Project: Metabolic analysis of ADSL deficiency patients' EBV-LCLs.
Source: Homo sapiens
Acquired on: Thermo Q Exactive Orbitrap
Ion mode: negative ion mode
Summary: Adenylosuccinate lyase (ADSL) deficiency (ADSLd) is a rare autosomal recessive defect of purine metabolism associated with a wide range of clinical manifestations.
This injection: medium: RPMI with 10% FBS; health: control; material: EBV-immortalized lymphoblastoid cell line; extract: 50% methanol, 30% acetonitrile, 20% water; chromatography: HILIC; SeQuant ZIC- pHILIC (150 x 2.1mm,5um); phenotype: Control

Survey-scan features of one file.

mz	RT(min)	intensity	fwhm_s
424.830	18.26	4.6e5	6
272.901	18.26	4.3e5	10
660.720	18.26	3.3e5	6
371.847	18.26	3.0e5	6
116.929	18.26	2.4e5	6
391.843	18.26	2.2e5	5
638.738	18.26	2.0e5	6
766.684	18.26	1.8e5	6
187.934	18.26	1.8e5	9
494.817	18.26	1.7e5	8
293.899	18.26	1.5e5	10
518.797	18.26	1.4e5	5
580.772	18.26	1.3e5	5
136.962	18.26	1.3e5	15
218.927	18.26	1.2e5	6
388.853	18.28	8.6e5	10
532.773	18.28	6.1e5	8
554.755	18.28	6.1e5	8
206.929	18.28	4.7e5	11
488.783	18.28	4.3e5	6
472.835	18.28	3.2e5	9
100.982	18.28	2.9e5	8
594.747	18.28	2.8e5	6
184.947	18.28	2.6e5	14
240.890	18.28	1.9e5	10
676.694	18.28	1.9e5	8
278.882	18.28	1.4e5	9
616.755	18.28	1.3e5	5
490.781	18.28	1.2e5	5
594.773	18.28	1.0e5	6
220.945	18.28	9.9e4	9
285.875	18.28	8.1e4	9
266.914	18.30	7.1e5	15
384.816	18.30	4.2e5	8
570.729	18.30	4.1e5	6
450.788	18.30	3.7e5	8
161.958	18.30	2.7e5	14
510.791	18.30	1.9e5	6
572.727	18.30	1.5e5	5
440.803	18.30	1.5e5	6
654.711	18.30	1.5e5	6
198.963	18.30	1.4e5	13
203.929	18.30	1.4e5	14
534.771	18.30	1.3e5	5
610.722	18.30	1.3e5	5
163.937	18.30	1.3e5	9
180.952	18.30	1.2e5	16
390.851	18.30	1.1e5	11
328.868	18.30	9.6e4	6
394.840	18.30	8.5e4	9
548.747	18.32	4.7e5	6
426.809	18.32	4.7e5	11
166.936	18.32	3.8e5	16
344.863	18.32	3.3e5	10
488.809	18.32	3.3e5	9
288.875	18.32	2.9e5	8
466.762	18.32	2.9e5	9
504.758	18.32	2.7e5	9
366.870	18.32	2.5e5	11
400.791	18.32	2.3e5	10
406.824	18.32	1.9e5	13
116.955	18.32	1.7e5	8
428.806	18.32	1.4e5	8
550.746	18.32	1.3e5	9
112.962	18.32	1.2e5	13
224.922	18.32	9.2e4	11
610.747	18.32	8.4e4	6
572.792	18.32	8.2e4	6
506.755	18.32	6.6e4	8
464.764	18.34	9.2e5	10
238.898	18.34	5.4e5	13
94.993	18.34	4.5e5	15
238.889	18.34	3.9e5	23
504.783	18.34	3.6e5	11
564.721	18.34	3.2e5	10
360.837	18.34	2.4e5	10
118.964	18.34	2.3e5	18
586.703	18.34	2.1e5	8
222.903	18.34	2.0e5	13
158.950	18.34	1.4e5	14
256.864	18.34	1.3e5	15
588.765	18.34	1.1e5	8
648.703	18.34	1.1e5	8
626.721	18.34	1.1e5	9
116.972	18.34	8.9e4	8
670.685	18.34	8.3e4	5
686.659	18.34	8.3e4	8
664.677	18.34	8.3e4	8
692.668	18.34	6.6e4	6
398.792	18.36	9.1e5	10
480.738	18.36	4.8e5	11
442.783	18.36	4.6e5	11
360.798	18.36	4.3e5	10
144.955	18.36	2.4e5	18
482.737	18.36	1.9e5	9
174.918	18.36	1.9e5	13
444.781	18.36	1.9e5	9
542.739	18.36	1.7e5	10
304.849	18.36	1.4e5	9
125.900	18.36	1.4e5	13
460.755	18.36	1.4e5	9
116.947	18.36	1.2e5	8
604.740	18.36	1.2e5	10
506.781	18.36	1.2e5	9
384.843	18.36	9.5e4	8
602.677	18.36	9.3e4	13
240.896	18.36	9.2e4	10
642.695	18.36	9.1e4	8
200.921	18.36	8.0e4	11
97.965	18.36	7.8e4	11
588.701	18.36	7.5e4	6
490.808	18.36	7.5e4	8
544.738	18.36	7.1e4	6
285.854	18.36	6.9e4	8
296.856	18.36	6.3e4	8
382.845	18.39	4.1e5	11
374.774	18.39	3.2e5	9
196.906	18.39	2.3e5	14
284.886	18.39	1.9e5	10
210.882	18.39	1.9e5	10
580.695	18.39	1.6e5	9
526.765	18.39	1.4e5	10
160.942	18.39	1.3e5	11
376.811	18.39	1.2e5	9
522.755	18.39	1.1e5	5
224.884	18.39	9.3e4	13
338.845	18.39	8.0e4	13
130.975	18.39	6.1e4	15
292.828	18.41	8.3e5	10
172.917	18.41	7.8e5	19
97.984	18.41	6.3e5	16
436.775	18.41	4.9e5	10
100.965	18.41	4.4e5	18
398.818	18.41	4.3e5	9
414.767	18.41	3.7e5	9
458.757	18.41	3.3e5	9
177.932	18.41	3.3e5	11
520.757	18.41	2.6e5	10
438.773	18.41	2.2e5	9
294.826	18.41	2.1e5	10
496.712	18.41	2.1e5	9
182.910	18.41	1.8e5	11
183.965	18.41	1.8e5	16
240.858	18.41	1.6e5	9
416.765	18.41	1.5e5	8
536.731	18.41	1.3e5	8
320.835	18.41	1.3e5	14
242.895	18.41	1.2e5	9
376.772	18.41	1.2e5	10
400.816	18.41	1.1e5	9
360.827	18.41	1.1e5	11
558.712	18.41	9.6e4	9
620.714	18.41	9.6e4	6
498.711	18.41	8.9e4	6
482.801	18.41	8.7e4	6
158.970	18.41	7.7e4	6
582.693	18.41	7.4e4	6
596.669	18.41	6.6e4	5
84.009	18.43	8.8e5	11
254.872	18.43	5.4e5	10
105.936	18.43	4.6e5	74
156.914	18.43	3.9e5	13
172.926	18.43	3.5e5	11
119.002	18.43	3.1e5	15
300.860	18.43	2.9e5	11
123.981	18.43	2.7e5	13
262.904	18.43	2.5e5	13
134.926	18.43	1.9e5	16
196.926	18.43	1.7e5	15
190.892	18.43	1.5e5	13
360.862	18.43	1.4e5	10
272.838	18.43	9.4e4	8
618.651	18.43	7.1e4	6
114.980	18.43	7.0e4	10
376.801	18.43	6.9e4	8
474.730	18.43	6.5e4	6
94.993	18.45	5.1e5	6
254.863	18.45	3.7e5	14
74.968	18.45	3.0e5	15
156.940	18.45	1.9e5	18
256.870	18.45	1.4e5	9
134.970	18.45	1.4e5	16
194.949	18.47	6.7e4	13
125.900	18.49	1.6e5	15
123.902	18.51	4.1e5	39
94.993	18.53	7.1e5	6
95.980	18.58	2.6e5	38
78.959	18.58	1.3e5	171
80.012	18.60	8.4e5	35
102.056	18.60	5.5e5	20
538.781	18.62	6.8e4	10
350.871	18.64	1.8e5	24
219.186	18.64	8.2e4	50
516.799	18.64	6.2e4	8
129.092	18.66	5.0e5	11
456.835	18.66	6.5e4	20
196.867	18.66	6.2e4	44
410.824	18.66	5.9e4	9
122.994	18.68	7.5e4	32
114.938	18.68	6.7e4	5
416.843	18.70	1.9e5	23
142.051	18.70	1.7e5	280
101.981	18.70	1.0e5	71
522.807	18.70	6.0e4	22
115.040	18.73	3.3e5	8
628.772	18.77	6.3e4	13
138.020	18.81	6.8e5	135
506.833	18.81	8.3e4	33
405.847	18.81	6.0e4	31
129.092	18.83	5.3e5	21
440.861	18.85	9.6e4	51
136.962	18.85	8.1e4	87
334.897	18.87	3.4e5	58
114.938	18.87	6.5e4	15
294.904	18.90	3.2e5	58
123.946	18.90	2.1e5	10
76.970	18.94	1.6e5	54
347.886	18.94	7.3e4	28
117.929	18.96	3.7e5	10
192.911	18.96	1.6e5	9
272.883	18.96	1.5e5	5
367.882	18.96	6.4e4	30
84.009	19.00	7.8e5	31
102.056	19.00	5.4e5	13
95.980	19.00	2.6e5	10
78.919	19.05	2.2e5	29
115.040	19.07	3.5e5	6
400.869	19.07	2.9e5	54
344.878	19.07	8.9e4	55
364.874	19.07	8.1e4	49
123.902	19.09	3.6e5	50
195.906	19.15	6.7e5	5
156.943	19.15	6.2e5	14
117.929	19.15	5.6e5	5
123.947	19.15	4.0e5	8
114.934	19.15	2.5e5	5
272.884	19.15	2.4e5	5
192.911	19.15	2.1e5	5
196.903	19.15	1.6e5	5
118.927	19.15	1.2e5	7
99.926	19.15	1.2e5	5
140.966	19.15	1.1e5	155
180.958	19.15	9.2e4	156
219.186	19.15	8.3e4	28
200.958	19.15	6.9e4	163
96.960	19.17	9.0e4	165
102.056	19.20	5.9e5	8
73.030	19.22	3.6e5	8
397.860	19.22	6.6e4	51
158.944	19.24	1.3e5	224
196.936	19.24	8.6e4	167
115.040	19.26	3.6e5	18
102.056	19.28	5.7e5	5
74.025	19.28	3.7e5	25
95.980	19.28	2.6e5	13
129.092	19.35	5.0e5	90
114.938	19.37	7.6e4	26
102.056	19.39	5.3e5	8
73.030	19.39	3.5e5	18
98.025	19.39	3.3e5	9
125.900	19.39	1.0e5	17
156.943	19.41	6.2e5	6
80.917	19.41	2.5e5	54
99.009	19.41	6.0e4	22
146.966	19.46	3.6e5	59
74.994	19.46	1.8e5	158
500.816	19.46	6.2e4	130
102.056	19.50	5.5e5	6
370.873	19.50	7.9e4	63
219.186	19.52	7.3e4	68
156.943	19.54	6.3e5	42
98.025	19.54	3.1e5	8
76.970	19.54	1.7e5	27
84.009	19.56	7.0e5	18
95.980	19.56	2.8e5	19
80.917	19.56	2.5e5	14
105.936	19.58	3.8e5	22
125.900	19.60	9.5e4	15
114.938	19.60	7.2e4	23
74.025	19.63	3.0e5	22
102.056	19.71	6.2e5	44
98.025	19.71	3.1e5	19
91.040	19.73	3.1e5	79
195.906	19.80	5.5e5	5
117.929	19.80	4.1e5	5
123.947	19.80	2.8e5	5
114.934	19.80	1.8e5	5
192.911	19.80	1.5e5	5
196.903	19.80	1.0e5	6
118.927	19.80	1.0e5	5
134.895	19.80	7.9e4	10
95.980	19.82	2.9e5	12
84.009	19.84	6.7e5	6
73.030	19.86	3.5e5	14
85.030	19.86	2.9e5	60
114.938	19.86	7.4e4	10
125.900	20.01	9.1e4	23
134.986	20.10	8.9e4	158
98.025	20.14	3.2e5	36
114.938	20.18	9.0e4	18
118.009	20.20	6.5e4	200
156.943	20.22	5.3e5	8
125.900	20.22	1.1e5	19
144.975	20.29	8.8e5	5
85.030	20.29	2.8e5	112
120.972	20.33	3.2e5	170
156.943	20.35	5.9e5	34
91.040	20.35	3.2e5	23
222.915	20.35	2.9e5	208
288.887	20.35	8.4e4	130
246.930	20.35	7.7e4	113
114.938	20.37	8.0e4	9
125.900	20.44	8.9e4	14
115.040	20.48	3.9e5	131
191.020	20.48	1.9e5	155
172.970	20.48	1.2e5	162
114.938	20.48	8.5e4	9
84.009	20.50	6.6e5	47
219.187	20.50	8.0e4	43
102.056	20.54	5.5e5	9
87.009	20.57	2.5e5	330
98.967	20.57	2.1e5	167
147.030	20.59	1.5e5	55
125.900	20.61	1.1e5	15
191.056	20.63	6.9e4	70
114.938	20.65	8.8e4	9
73.030	20.69	3.3e5	8
175.061	20.71	1.6e5	54
125.900	20.71	1.2e5	13
262.145	20.71	6.4e4	48
102.056	20.73	5.3e5	8
193.072	20.73	1.1e5	73
94.964	20.73	6.8e4	156
114.952	20.76	6.0e4	141
134.961	20.78	2.6e5	165
73.030	20.82	3.4e5	10
114.938	20.82	7.8e4	9
125.900	20.84	1.0e5	9
123.946	20.88	1.7e5	6
102.056	20.91	5.6e5	13
279.233	20.91	6.2e4	18
328.880	20.95	1.9e5	318
121.030	20.97	7.3e5	22
129.092	20.97	5.0e5	29
219.186	20.97	7.4e4	13
105.936	20.99	3.7e5	73
95.980	21.01	2.7e5	73
123.946	21.03	4.9e5	5
117.929	21.03	3.8e5	5
195.906	21.03	3.7e5	9
114.934	21.03	1.8e5	5
99.926	21.03	1.5e5	5
134.895	21.03	1.1e5	4
196.903	21.03	1.0e5	15
118.927	21.03	9.5e4	5
200.986	21.03	6.7e4	50
125.900	21.06	1.3e5	9
80.917	21.10	3.3e5	23
73.030	21.12	3.6e5	13
140.919	21.14	2.3e5	24
190.016	21.14	6.3e4	13
105.936	21.16	5.3e5	15
102.056	21.18	5.9e5	19
219.186	21.20	8.0e4	12
121.030	21.23	7.9e5	21
84.009	21.25	7.4e5	19
219.187	21.29	7.2e4	8
94.993	21.31	7.3e5	10
125.900	21.31	1.5e5	19
73.030	21.38	3.6e5	14
138.020	21.42	6.9e5	28
102.056	21.42	6.1e5	12
105.936	21.44	7.8e5	18
219.185	21.44	7.7e4	35
129.092	21.46	5.3e5	22
98.025	21.46	3.6e5	23
78.919	21.46	3.5e5	60
146.966	21.46	3.4e5	41
144.975	21.48	8.3e5	12
84.009	21.48	7.5e5	18
80.917	21.48	3.7e5	9
291.896	21.51	1.1e5	175
143.916	21.53	5.6e5	5
123.947	21.53	3.7e5	6
195.906	21.53	3.6e5	6
272.884	21.53	1.4e5	10
196.903	21.53	1.0e5	11
98.025	21.55	3.5e5	12
117.929	21.55	3.2e5	5
99.926	21.55	1.5e5	8
114.934	21.55	1.5e5	6
192.911	21.55	1.4e5	5
219.186	21.55	9.0e4	58
118.927	21.55	8.6e4	12
105.936	21.59	7.9e5	9
125.900	21.59	1.8e5	14
102.056	21.61	6.0e5	9
138.020	21.65	7.4e5	15
105.936	21.68	7.2e5	6
121.030	21.70	8.0e5	22
